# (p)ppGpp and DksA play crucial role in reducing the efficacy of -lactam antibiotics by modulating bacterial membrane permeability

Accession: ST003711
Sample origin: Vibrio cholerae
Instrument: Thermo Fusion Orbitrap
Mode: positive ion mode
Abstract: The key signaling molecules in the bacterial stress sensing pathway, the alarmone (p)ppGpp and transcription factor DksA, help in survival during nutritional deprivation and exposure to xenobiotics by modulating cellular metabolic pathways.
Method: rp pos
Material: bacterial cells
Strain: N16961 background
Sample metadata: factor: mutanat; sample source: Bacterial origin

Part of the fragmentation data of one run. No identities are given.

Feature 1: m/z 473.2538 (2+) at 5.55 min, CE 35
69.0701:4 70.0656:7 72.0812:25 86.0969:100 87.1001:4 115.0508:3 115.0869:3 185.1655:59 186.1688:5 213.1605:29 254.1256:8 328.1884:5 372.2005:3 460.2552:3 464.2506:5 464.7543:3 473.2560:6 517.2761:10 618.3229:18 715.3412:3 733.3497:33 734.3528:11

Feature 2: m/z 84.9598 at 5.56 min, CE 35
52.2635:70 55.6171:78 66.1172:69 66.4882:87 84.9598:100

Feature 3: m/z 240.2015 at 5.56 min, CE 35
50.0285:42 69.8857:53 89.0885:50 95.0943:46 112.0619:50 183.1576:42 240.2021:100

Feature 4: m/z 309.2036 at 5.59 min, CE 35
76.0389:12 141.8664:14 306.3417:14 309.2050:100

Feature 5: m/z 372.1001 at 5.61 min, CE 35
61.0106:4 73.0472:100 74.0467:9 74.0504:12 91.0578:87 92.0572:11 92.0609:12 101.0600:5 105.1416:4 129.0549:8 186.9675:4 208.7594:4 218.8355:4 268.9793:15 269.9788:22 283.0294:4 285.0104:41 286.0107:61 300.0635:9 355.0710:7 356.0712:49

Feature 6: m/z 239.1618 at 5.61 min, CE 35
71.0648:24 73.0471:34 79.9157:23 89.0600:32 91.0575:30 133.0665:32 239.1623:100

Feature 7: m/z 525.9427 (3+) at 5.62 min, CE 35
119.9433:21 120.0809:34 129.1022:25 143.4337:22 147.0770:28 173.1287:20 173.5596:20 207.1136:100 334.2995:25 519.9413:22 581.5447:21 671.3616:48 671.8632:86 672.3663:22 770.1096:22 960.4294:23 1050.6349:25 1059.1920:25 1091.9810:21 1386.1455:21 1453.8868:22 1543.6700:27

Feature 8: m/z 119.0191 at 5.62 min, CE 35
64.0161:73 90.0993:91 91.0544:100

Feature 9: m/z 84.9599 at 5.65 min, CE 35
66.2118:100 78.3219:91

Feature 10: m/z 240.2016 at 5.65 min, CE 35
52.6237:34 53.1938:38 54.5772:33 55.2225:34 55.2875:35 61.5218:39 62.2405:36 62.5405:35 69.7537:32 78.4715:39 115.5028:42 135.1331:35 139.4580:36 166.6342:33 173.5478:100 194.6165:35 217.3940:37 234.2353:32 240.2019:57

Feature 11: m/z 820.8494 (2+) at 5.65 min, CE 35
60.8395:8 128.0711:40 138.0551:10 170.9585:10 173.0927:100 173.5481:29 199.1084:13 239.1035:26 244.1303:10 244.6528:8 262.1406:41 284.1249:9 301.1390:8 302.1351:42 322.6002:8 391.1841:21 445.1924:10 534.2410:46 572.2570:8 719.3125:36 1546.1617:9 1582.6923:8

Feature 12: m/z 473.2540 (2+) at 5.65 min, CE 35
60.3842:21 64.5865:21 72.0810:20 72.9333:22 78.7557:22 86.0968:100 104.0631:22 111.1103:22 114.6300:21 132.3255:20 142.4895:23 164.1904:23 173.5359:88 185.1651:34 186.2717:22 213.0961:21 213.1604:46 309.8247:21 329.0568:21 529.8140:26 617.2083:29 733.3564:40

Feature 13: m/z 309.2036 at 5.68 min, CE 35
65.9521:13 149.1658:13 149.9794:18 149.9978:16 179.9903:14 309.2044:100

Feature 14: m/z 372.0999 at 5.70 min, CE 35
73.0472:100 74.0467:13 74.0505:9 91.0578:94 92.0572:11 92.0608:5 101.0599:5 111.0446:4 129.0552:5 252.8005:4 268.0003:5 268.9792:14 269.9792:15 285.0109:33 286.0109:64 300.0631:5 351.4000:4 355.0714:10 356.0716:68

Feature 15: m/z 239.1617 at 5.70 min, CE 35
50.0048:25 72.0974:34 75.0126:26 128.1467:27 145.1089:26 154.1872:28 239.1623:100

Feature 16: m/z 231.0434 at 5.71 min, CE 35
86.0064:72 116.0167:29 126.0757:17 128.0169:28 168.9747:71 174.9854:21 175.9514:15 184.9697:40 185.0386:39 196.0391:16 198.9856:100 231.0443:23

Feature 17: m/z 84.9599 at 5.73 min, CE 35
50.0074:84 57.9098:82 58.9267:85 69.9938:94 73.9019:100

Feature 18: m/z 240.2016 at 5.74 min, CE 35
103.9063:92 124.8352:86 157.8827:85 178.9704:100

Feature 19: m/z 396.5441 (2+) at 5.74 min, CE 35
72.0448:5 77.9777:5 95.0495:7 114.0377:10 132.0483:6 136.0622:100 137.0655:8 149.9844:5 197.4107:5 243.1169:14 284.4959:5 300.8869:6 316.9413:7 318.8972:16 376.9586:5 387.5401:8 394.9685:6 405.9283:5 451.9976:8 474.1477:4 531.9639:15 617.1845:5

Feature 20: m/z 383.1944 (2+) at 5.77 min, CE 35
50.7729:15 74.0603:45 76.8446:15 84.0810:20 86.0967:27 97.4612:14 99.9660:15 129.1025:42 129.7383:14 131.6179:16 143.1187:15 186.1243:26 187.1447:100 292.1521:14 503.0019:15 551.2524:33 560.9502:14 570.9819:15 575.5627:15 580.3678:16 588.3096:16 648.7024:15

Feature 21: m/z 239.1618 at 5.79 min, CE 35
62.0485:22 86.0348:22 239.1624:100

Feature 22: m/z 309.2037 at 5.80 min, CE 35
58.9052:16 69.9407:11 81.9627:12 87.0898:13 121.9428:12 149.9856:20 149.9944:21 150.0029:14 150.0115:11 182.1781:13 309.2053:100

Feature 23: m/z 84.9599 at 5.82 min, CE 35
54.2337:95 56.2502:99 63.2375:100 69.0672:93

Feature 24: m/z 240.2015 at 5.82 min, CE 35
77.0555:40 94.0122:47 233.7338:40 240.2021:100

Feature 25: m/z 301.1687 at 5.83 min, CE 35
65.0786:40 70.0655:32 84.9600:87 85.8647:37 161.0129:39 193.7862:41 273.1747:53 301.1694:100

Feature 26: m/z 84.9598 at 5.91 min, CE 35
51.2592:79 54.4681:87 56.5226:100 65.1895:86 67.2780:83 69.5722:94 71.4663:91 76.8895:87

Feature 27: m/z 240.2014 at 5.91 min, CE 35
63.0654:61 121.1495:48 221.9531:47 235.2214:58 240.2013:100

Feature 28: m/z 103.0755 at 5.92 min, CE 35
59.6309:100

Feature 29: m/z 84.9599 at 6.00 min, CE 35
50.1385:100 56.9649:97 64.1508:92 70.0432:86 83.0360:97

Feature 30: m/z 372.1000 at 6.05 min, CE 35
58.0231:5 63.8997:4 73.0472:100 74.0468:10 74.0506:9 91.0578:77 92.0575:16 92.0611:10 101.0604:5 106.9575:4 111.0447:5 129.0550:7 148.9105:5 164.8489:4 268.9803:14 269.9800:17 285.0109:34 286.0109:60 299.0635:5 355.0731:8 356.0720:65

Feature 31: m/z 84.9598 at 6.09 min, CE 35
52.9977:75 54.2002:77 56.5131:74 56.5312:87 56.5713:79 62.6839:77 72.9396:68 73.3873:70 76.4628:100 77.6917:81 78.4930:75

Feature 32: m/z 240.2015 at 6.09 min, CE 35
121.8583:40 168.9509:39 184.9200:46 205.8517:42 233.7989:38 240.2024:100

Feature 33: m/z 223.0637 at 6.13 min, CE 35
73.0470:54 84.9599:21 149.0236:56 149.9727:22 149.9890:33 150.0080:34 195.1507:20 209.0124:100 223.0645:33

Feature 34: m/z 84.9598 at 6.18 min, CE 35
52.1544:89 58.1013:100 58.4308:93 60.8663:82 78.3712:97

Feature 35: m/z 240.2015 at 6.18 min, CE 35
137.0968:61 143.1007:58 156.8224:60 177.8442:54 183.1419:62 194.2117:63 240.2018:100

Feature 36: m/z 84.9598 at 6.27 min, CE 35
68.9881:96 72.5117:100 74.7988:82 76.4482:81 77.1245:76 78.5212:80

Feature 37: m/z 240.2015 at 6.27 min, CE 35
52.1049:41 58.2299:36 65.3866:37 88.2116:38 141.6836:44 141.7097:50 173.5455:100 179.6603:38 204.4437:43 240.2029:93

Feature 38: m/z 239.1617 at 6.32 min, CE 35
60.9675:25 64.9810:23 65.0330:24 73.0472:35 78.0748:23 239.1624:100

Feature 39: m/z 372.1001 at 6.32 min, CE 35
73.0472:100 74.0467:13 74.0505:12 91.0578:86 92.0574:7 92.0609:8 111.0444:8 170.1704:5 268.9791:13 269.9790:16 284.0313:6 285.0106:42 286.0107:67 355.0715:7 356.0720:74 370.2821:5

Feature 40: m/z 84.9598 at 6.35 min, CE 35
51.6627:88 60.5766:100

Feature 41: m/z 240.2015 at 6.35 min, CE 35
55.4330:27 58.8687:35 60.0974:27 61.5186:26 100.7047:29 170.7072:34 173.5468:100 219.5578:30 240.2023:35

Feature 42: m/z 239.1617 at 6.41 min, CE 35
63.9768:18 68.8895:23 73.0471:32 82.0774:21 85.8734:22 100.1266:21 105.9114:22 128.9991:23 138.9619:20 235.8079:25 239.1623:100

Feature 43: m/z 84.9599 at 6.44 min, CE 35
55.8193:94 63.9762:97 76.9170:92 79.6341:100

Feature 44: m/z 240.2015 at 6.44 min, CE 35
78.0788:48 93.0744:53 109.0944:51 224.7389:40 240.2018:100

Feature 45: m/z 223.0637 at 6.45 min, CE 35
57.9129:22 59.9569:19 73.0471:35 88.0667:20 94.9243:18 149.0237:72 209.0125:100 223.0643:32

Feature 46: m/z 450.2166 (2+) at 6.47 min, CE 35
76.0397:4 84.0812:14 103.0546:2 120.0813:100 121.0846:6 129.1028:21 175.0874:2 177.1026:3 217.0977:9 230.1508:3 245.0930:6 262.1197:10 390.1916:4 390.6927:2 408.2257:3 432.6974:5 441.7053:5 450.2182:12 509.2734:6 620.3073:2 638.3171:9 752.3605:2

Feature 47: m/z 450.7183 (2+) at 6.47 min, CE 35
76.0396:3 84.0812:14 103.0545:3 120.0813:100 121.0846:9 129.1027:22 168.1132:2 177.1027:2 217.0979:10 230.1510:3 245.0930:6 262.1196:8 390.1915:3 390.6918:4 408.2253:3 409.2283:2 441.7049:6 450.7187:6 509.2739:6 638.3179:7 639.3201:4 752.3615:3

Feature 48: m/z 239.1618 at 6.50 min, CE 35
67.0544:26 89.0905:24 112.9109:22 147.0808:25 188.9551:24 239.1625:100

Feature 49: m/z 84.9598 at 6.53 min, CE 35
50.1277:84 50.8841:100 51.2996:81 56.9650:83 59.4141:84 68.7123:90 77.5964:82 79.7958:79

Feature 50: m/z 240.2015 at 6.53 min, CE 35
72.9032:38 103.0476:43 113.9666:39 240.2018:100

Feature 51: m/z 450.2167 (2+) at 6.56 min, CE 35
50.3217:7 64.5065:8 77.6790:8 77.7643:8 79.7697:9 84.0811:11 101.3539:8 120.0811:100 129.1026:25 157.3861:9 175.0713:7 217.0981:9 262.1197:14 309.2263:9 326.6170:8 404.6530:10 450.2153:13

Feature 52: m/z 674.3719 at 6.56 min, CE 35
61.9853:17 70.0653:59 72.0810:60 116.8501:17 171.1133:31 195.0840:19 198.9765:18 199.1086:31 235.1341:18 259.9711:19 298.1763:31 335.3541:20 399.2256:22 674.3762:100

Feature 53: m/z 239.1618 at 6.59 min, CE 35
59.9249:25 127.9390:30 239.1622:100

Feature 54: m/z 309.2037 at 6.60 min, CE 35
66.9266:13 80.9480:15 123.0994:13 156.0037:16 309.2054:100

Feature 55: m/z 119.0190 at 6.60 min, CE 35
55.0034:65 63.9213:67 72.0812:91 73.0286:70 84.9168:58 91.0546:100

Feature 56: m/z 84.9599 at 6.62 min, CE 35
68.8439:76 75.1414:64 80.3983:100

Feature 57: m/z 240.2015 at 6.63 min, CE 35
62.9546:83 88.0788:99 104.0291:100 158.1542:82 159.0271:95 189.9753:98 227.2478:94

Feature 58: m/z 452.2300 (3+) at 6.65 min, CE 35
70.0655:62 72.0810:26 84.0446:24 84.0814:34 86.0969:93 110.0717:48 120.0812:18 129.1028:57 156.0772:100 173.5363:14 213.0879:12 227.1151:17 343.1697:25 343.6725:15 374.1839:31 425.4828:11 446.2254:11 473.2510:14 588.2806:13 617.2050:9 621.3021:15 1172.9763:10

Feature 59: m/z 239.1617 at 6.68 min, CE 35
81.0703:22 156.9258:25 239.1629:100

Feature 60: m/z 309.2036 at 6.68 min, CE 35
50.9993:13 61.9801:14 70.0542:13 86.9008:16 309.2044:100

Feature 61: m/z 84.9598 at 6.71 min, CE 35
53.2025:77 56.9650:100 58.1799:67 58.5607:69 59.5173:77 73.9685:73

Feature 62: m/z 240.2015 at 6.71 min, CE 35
62.8939:75 63.8875:100 83.0249:78 193.8345:79

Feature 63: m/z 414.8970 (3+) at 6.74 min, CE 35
56.0497:41 60.1881:20 61.0110:34 70.0654:59 84.0811:38 86.0968:82 104.0531:74 116.0711:79 129.1026:33 172.1157:41 185.3918:21 203.1032:25 217.1378:100 231.0983:45 414.8973:23 443.2599:20 499.7821:80 500.2832:34 540.3161:30 556.3245:59 556.8256:33 617.2047:25
